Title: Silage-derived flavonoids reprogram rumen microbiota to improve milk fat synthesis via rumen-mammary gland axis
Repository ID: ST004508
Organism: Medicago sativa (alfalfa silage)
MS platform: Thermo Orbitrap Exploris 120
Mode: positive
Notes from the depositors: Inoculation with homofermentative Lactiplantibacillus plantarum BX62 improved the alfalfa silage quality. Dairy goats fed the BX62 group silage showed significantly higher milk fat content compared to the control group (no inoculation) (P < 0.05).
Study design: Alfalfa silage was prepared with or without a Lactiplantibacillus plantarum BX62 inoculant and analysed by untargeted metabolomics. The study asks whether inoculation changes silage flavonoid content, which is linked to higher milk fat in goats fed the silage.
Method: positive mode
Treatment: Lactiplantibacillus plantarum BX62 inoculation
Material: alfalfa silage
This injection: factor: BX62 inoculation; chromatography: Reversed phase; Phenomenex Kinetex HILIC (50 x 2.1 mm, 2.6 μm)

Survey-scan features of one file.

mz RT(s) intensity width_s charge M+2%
799.6131 324 1.3e6 3 - -
821.5951 324 1.3e6 2 - -
607.5292 325 7.7e6 7 1 10
328.2845 325 2.8e6 4 1 -
613.4831 325 2.4e6 3 1 -
558.4885 325 1.7e6 4 - -
386.3416 325 1.5e6 2 - -
319.2994 325 1.2e6 3 - -
611.4680 325 3.5e6 3 1 -
777.4219 325 3.0e6 3 1 -
393.3515 325 2.5e6 3 1 -
772.6149 325 4.5e6 3 1 -
411.3623 325 3.9e6 8 1 -
627.4629 325 1.8e6 4 1 -
777.5724 325 1.6e6 3 - -
755.5855 325 1.4e6 3 - -
368.3159 326 2.8e6 4 1 -
377.3201 326 1.6e6 3 - -
859.4989 326 1.5e6 3 1 -
351.2682 326 7.0e6 3 1 -
523.4360 326 1.9e6 3 1 -
73.7065 326 1.4e6 1 - -
805.4896 326 1.4e6 3 1 -
550.4170 327 5.6e6 6 - -
575.4674 327 5.0e6 4 1 10
728.5879 327 4.8e6 3 1 11
473.3180 327 3.2e6 3 1 -
75.0401 327 2.8e6 3 - -
711.5580 327 1.6e6 3 1 -
75.1516 327 1.2e6 3 - -
533.4152 327 1.3e6 4 1 -
398.3631 327 1.3e6 3 - -
428.3161 327 7.0e6 4 1 8
557.4565 327 6.0e6 4 1 8
73.7068 327 2.5e6 2 - -
353.3414 327 2.1e6 3 1 -
314.2689 327 1.9e6 4 1 -
508.4367 327 1.8e6 3 1 -
620.5248 327 1.6e6 5 1 -
573.4521 328 2.9e6 4 1 -
556.5314 328 2.6e6 4 - -
689.5096 328 2.4e6 8 1 -
667.5353 328 2.0e6 3 1 -
803.4376 328 1.9e6 5 1 -
716.5237 328 1.4e6 29 - -
441.3939 328 1.3e6 4 - -
596.5255 328 6.1e6 3 1 8
684.5626 328 4.5e6 3 1 12
625.3177 328 3.3e6 3 1 -
479.3726 328 2.5e6 4 1 -
582.4888 328 2.3e6 4 1 -
891.5264 328 1.8e6 3 1 16
598.4843 328 1.7e6 4 - -
557.5311 328 1.6e6 7 - -
503.3366 328 1.5e6 10 1 -
489.3943 328 1.3e6 3 - -
377.2837 328 6.0e6 3 1 -
643.4937 328 1.6e6 6 - -
382.3315 328 1.2e6 4 - -
475.3783 329 4.9e6 3 1 -
376.2762 329 1.4e6 3 - -
415.3572 329 2.6e6 3 - -
713.5098 329 2.3e6 18 - -
416.3642 329 1.9e6 4 1 -
740.5225 329 1.8e6 4 1 -
413.3786 329 1.7e6 3 1 -
645.4919 329 1.6e6 3 1 -
601.5180 329 1.5e6 18 - -
871.5731 329 1.4e6 14 - -
668.5692 329 1.3e6 3 1 -
577.3176 330 6.1e6 3 1 -
640.5363 330 4.4e6 3 1 -
731.4170 330 4.3e6 3 1 -
623.5090 330 2.0e6 3 1 -
428.2841 330 1.5e6 5 - -
324.3261 330 1.2e6 3 - -
433.3677 330 1.2e6 5 1 -
407.3673 330 5.3e6 2 1 -
396.3473 330 4.4e6 3 1 -
661.5405 330 3.5e6 4 1 14
901.5481 330 1.5e6 3 1 -
419.3156 331 3.4e6 6 1 -
602.5150 331 2.2e6 5 - -
540.4989 331 2.1e6 3 1 -
358.2953 331 1.9e6 3 1 -
714.5093 331 1.8e6 7 - -
596.5083 331 4.3e6 2 1 -
717.5302 331 3.7e6 3 1 13
817.4534 331 3.6e6 4 1 20
579.4851 331 2.0e6 3 1 -
501.2850 331 1.8e6 11 - -
73.8291 331 1.6e6 2 - -
601.4652 331 1.5e6 2 1 -
624.5409 331 1.4e6 2 1 -
584.5042 332 9.4e6 4 1 11
73.7178 332 4.8e6 1 - -
685.4366 332 1.7e6 6 1 -
471.3833 332 1.3e6 3 1 -
613.4841 332 2.2e6 4 1 -
444.2988 332 2.0e6 4 1 -
